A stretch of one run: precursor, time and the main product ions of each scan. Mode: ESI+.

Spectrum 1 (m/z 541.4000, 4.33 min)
**small** 130.0662, 159.0908, 204.1789, 227.0832, 232.0859, 247.2805, 252.1757, 260.1633, 278.0725, 287.9802, 311.1766, 415.2288, 461.1650
**medium** 185.0867, 271.1963, 273.1998, 274.2065, 286.1841, 288.2031, 349.4227
**large** 270.1877, 272.2033

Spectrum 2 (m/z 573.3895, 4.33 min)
**small** 182.1047, 200.9946, 284.1991, 300.2001, 301.0179
**medium** 146.0639, 162.0603, 241.1745, 271.1542, 272.2103, 287.1880, 289.2063, 301.2103, 570.4041
**large** 286.1842, 288.1976

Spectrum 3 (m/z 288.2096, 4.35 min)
**medium** 130.0669, 144.0444, 173.0816, 175.0647, 176.0696, 185.0833, 188.0717, 199.0968, 200.1023, 212.1083, 240.1398, 270.1859
**large** 158.0614, 159.0700, 160.0744, 162.0570, 172.0771, 183.0698, 184.0757, 186.0865, 198.0931, 286.1826

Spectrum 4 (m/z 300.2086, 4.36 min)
**small** 144.0447, 176.0690
**medium** 146.0596, 158.0567, 162.0581, 173.0816, 175.0695, 177.0735, 183.0690, 184.0767, 184.9885, 186.0936, 198.0912, 212.1077, 214.0866, 216.1035, 226.0977, 284.1956
**large** 159.0706, 160.0723, 172.0786, 298.2164

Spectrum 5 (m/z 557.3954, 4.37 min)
**small** 120.0466, 186.0931, 197.0826, 272.9818, 321.2405, 383.7292
**medium** 160.0712, 162.0627, 221.0341, 241.0751, 271.1903, 273.2034, 274.1923, 287.1873, 289.1877
**large** 270.1855, 272.2009, 286.1831, 288.2032

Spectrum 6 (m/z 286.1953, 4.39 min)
**medium** 146.0595, 156.0809, 160.0760, 171.0692, 173.0846, 174.0568, 175.0654, 176.0716, 188.0730, 199.0980, 212.1089, 226.1260, 240.1395
**large** 158.0620, 159.0705, 162.0572, 172.0775, 183.0703, 184.0776, 185.0848, 186.0863, 198.0939

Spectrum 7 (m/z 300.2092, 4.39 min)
**medium** 119.0570, 146.0698, 158.0641, 160.0744, 170.0954, 174.0635, 175.0641, 176.0842, 184.0707, 185.0752, 188.0701, 197.0860, 198.0921, 199.0982, 202.0847, 212.1100, 216.1075, 256.1688
**large** 159.0711, 172.0781, 173.0878, 298.2183

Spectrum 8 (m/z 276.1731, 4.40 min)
**small** 159.0722, 160.0693, 161.0661, 162.0597, 172.0784, 174.0829, 187.0907, 202.0876, 276.1741
**medium** 146.0619, 147.0696, 176.0671, 188.0728, 273.2043
**large** 175.0651, 274.1831

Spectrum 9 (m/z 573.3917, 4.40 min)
**small** 160.0809, 162.0580
**medium** 289.1995
**large** 286.1812, 287.1850, 288.1967

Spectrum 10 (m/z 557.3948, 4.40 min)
**small** 162.0546, 183.0776, 233.0575, 259.9470, 269.1945, 274.1954, 285.2065, 301.2053, 319.1647, 357.1493, 481.7705
**medium** 109.1000, 172.0796, 185.0752, 273.2020, 289.1961
**large** 270.1859, 271.1915, 272.2044, 286.1816, 287.1777, 288.1993

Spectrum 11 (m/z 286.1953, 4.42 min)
**medium** 130.0674, 146.0604, 156.0825, 160.0749, 174.0574, 176.0706, 188.0739, 199.0983, 212.1092, 226.1245, 240.1405, 268.1713
**large** 158.0624, 159.0701, 162.0564, 172.0783, 175.0636, 183.0698, 184.0777, 185.0830, 186.0870, 198.0933

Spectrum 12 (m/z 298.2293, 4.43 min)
**medium** 91.0553, 95.0948, 145.0563, 147.0668, 161.0905, 162.0601, 170.0636, 181.1680, 183.0690, 187.0488, 198.0903, 211.1035, 216.1058
**large** 158.0631, 159.0694, 160.0708, 172.0787, 173.0876, 184.0775, 210.0925, 212.1043, 296.2028

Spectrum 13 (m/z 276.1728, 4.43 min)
**small** 119.0779, 130.0654, 159.0680, 160.0698, 161.0749, 173.0775, 189.0818, 190.0859, 231.1154
**medium** 146.0632, 147.0659, 176.0684, 188.0712, 202.0846, 273.2058
**large** 175.0647, 274.1856

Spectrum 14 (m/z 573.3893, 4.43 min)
**small** 162.0540, 198.0970
**medium** 159.0744, 287.1854, 289.1968
**large** 286.1815, 288.1974

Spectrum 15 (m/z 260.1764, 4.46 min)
**medium** 119.0849, 135.0856, 145.0871, 147.0668, 156.0503, 159.0647, 162.0709, 172.0762, 174.0586, 176.0707, 183.0691, 187.0576, 198.0862, 200.1098, 202.0892, 214.1707, 227.0829, 258.1619
**large** 146.0633, 175.0638, 186.0597, 188.0738

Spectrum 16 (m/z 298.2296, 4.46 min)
**medium** 145.0487, 154.0661, 158.0632, 162.0547, 175.0607, 185.0840, 198.0947, 199.0943, 200.1044, 202.0823, 210.0941, 212.1109, 216.1059, 225.1053, 229.0755, 240.1402
**large** 159.0683, 160.0732, 172.0783, 173.0825, 186.0911, 296.2016

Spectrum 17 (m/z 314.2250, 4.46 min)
**medium** 168.0567, 202.0921, 224.1035
**large** 91.0736, 116.0511, 154.0661, 158.0613, 159.0660, 160.0729, 162.0604, 172.0754, 173.0845, 174.0558, 175.0656, 176.0657, 184.0762, 185.0815, 186.0965, 198.0931, 296.2003, 297.3242, 312.1953

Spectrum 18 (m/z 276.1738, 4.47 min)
**small** 146.0637, 148.0734, 158.0632, 161.0756, 172.0755, 174.0869, 186.0876, 187.0925, 214.0907, 244.1604, 274.0262
**medium** 147.0671, 159.0695, 160.0728, 173.0840, 176.0717, 188.0733, 189.0745, 276.1706
**large** 175.0634, 273.2043, 274.1891

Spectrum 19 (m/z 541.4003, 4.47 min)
**medium** 271.1913, 273.2044
**large** 270.1875, 272.2029

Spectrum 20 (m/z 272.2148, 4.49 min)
**small** 130.0665, 158.0613, 198.0933
**medium** 160.0741, 168.0819, 173.0818, 186.0903
**large** 159.0703, 172.0782, 184.0778, 185.0837, 270.1873

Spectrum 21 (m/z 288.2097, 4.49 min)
**small** 146.0601, 147.0689, 173.0847, 174.0583, 183.0669, 200.1072, 202.0833, 214.1210, 228.1350
**medium** 158.0616, 160.0733, 176.0697, 184.0764, 188.0717, 198.0922, 270.1879
**large** 159.0694, 162.0557, 172.0759, 175.0640, 186.0894, 286.1830

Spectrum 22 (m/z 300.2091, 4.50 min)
**small** 130.0730, 162.0531, 175.0650, 185.0783, 186.0914, 202.0747, 212.1065, 216.0994
**medium** 146.0641, 158.0595, 160.0742, 173.0849, 174.0566, 183.0696, 184.0756, 188.0728, 197.0846, 198.0913, 199.0941
**large** 159.0691, 172.0770, 298.2183

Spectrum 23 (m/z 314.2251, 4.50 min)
**medium** 132.0504, 158.0613, 162.0573, 196.0724, 202.0897, 227.1016, 312.2024
**large** 146.0581, 159.0684, 160.0762, 172.0751, 173.0841, 175.0614, 176.0683, 183.0683, 184.0794, 185.0857, 186.0879, 188.0693, 198.0914, 216.1032, 296.1990

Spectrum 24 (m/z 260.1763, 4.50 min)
**medium** 130.0657, 158.0708, 159.0693, 162.0543, 176.0722, 177.0423, 189.0763, 190.0586, 191.0930, 200.1115, 201.0849, 246.1283, 258.1501
**large** 147.0687, 175.0639, 186.0611, 188.0696

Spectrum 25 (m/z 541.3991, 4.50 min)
**small** 274.2071
**medium** 271.1849, 273.2069, 288.1972
**large** 270.1878, 272.2037

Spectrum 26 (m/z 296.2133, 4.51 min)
**medium** 120.0464, 145.0531, 158.0607, 160.0766, 170.0619, 183.0615, 185.0835, 186.0908, 196.0724, 198.0923, 199.1007, 200.1093, 210.1001, 211.1005, 221.1000, 222.0867, 224.1146, 226.1265, 228.1467
**large** 159.0702, 172.0758, 184.0784

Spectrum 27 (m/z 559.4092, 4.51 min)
**small** 159.0702, 160.0644, 199.0917, 260.1726, 274.2104, 286.1827, 401.2801
**medium** 271.1913, 273.2051, 289.1970, 290.2015
**large** 270.1867, 272.2027, 288.1953

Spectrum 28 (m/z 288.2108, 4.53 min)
**small** 116.0517, 130.0689, 146.0598, 147.0680, 163.0602, 187.0931, 200.1069, 228.1384
**medium** 144.0458, 158.0616, 160.0728, 173.0818, 176.0693, 188.0720, 214.1226, 270.1855, 286.1830
**large** 159.0704, 162.0569, 172.0774, 175.0649, 186.0918

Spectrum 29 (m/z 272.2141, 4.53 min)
**small** 130.0679, 133.0556, 144.0444, 146.0653, 158.0660, 174.0798, 186.0782, 187.0936, 188.0716, 198.0905, 199.0853, 200.1004
**medium** 160.0755, 168.0772, 173.0832, 175.0643
**large** 159.0691, 172.0773, 184.0754, 185.0855, 270.1864

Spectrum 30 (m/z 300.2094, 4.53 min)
**small** 146.0637, 174.0566, 175.0617, 186.0892, 197.0864, 199.0990, 200.1068, 212.1088, 213.1078, 216.1050, 282.1880
**medium** 158.0629, 160.0737, 162.0539, 173.0830, 176.0667, 184.0772, 198.0940, 202.0866
**large** 159.0686, 172.0773, 298.2189

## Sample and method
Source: Pseudomonas aeruginosa
Instrument: microTOF LC
Preparation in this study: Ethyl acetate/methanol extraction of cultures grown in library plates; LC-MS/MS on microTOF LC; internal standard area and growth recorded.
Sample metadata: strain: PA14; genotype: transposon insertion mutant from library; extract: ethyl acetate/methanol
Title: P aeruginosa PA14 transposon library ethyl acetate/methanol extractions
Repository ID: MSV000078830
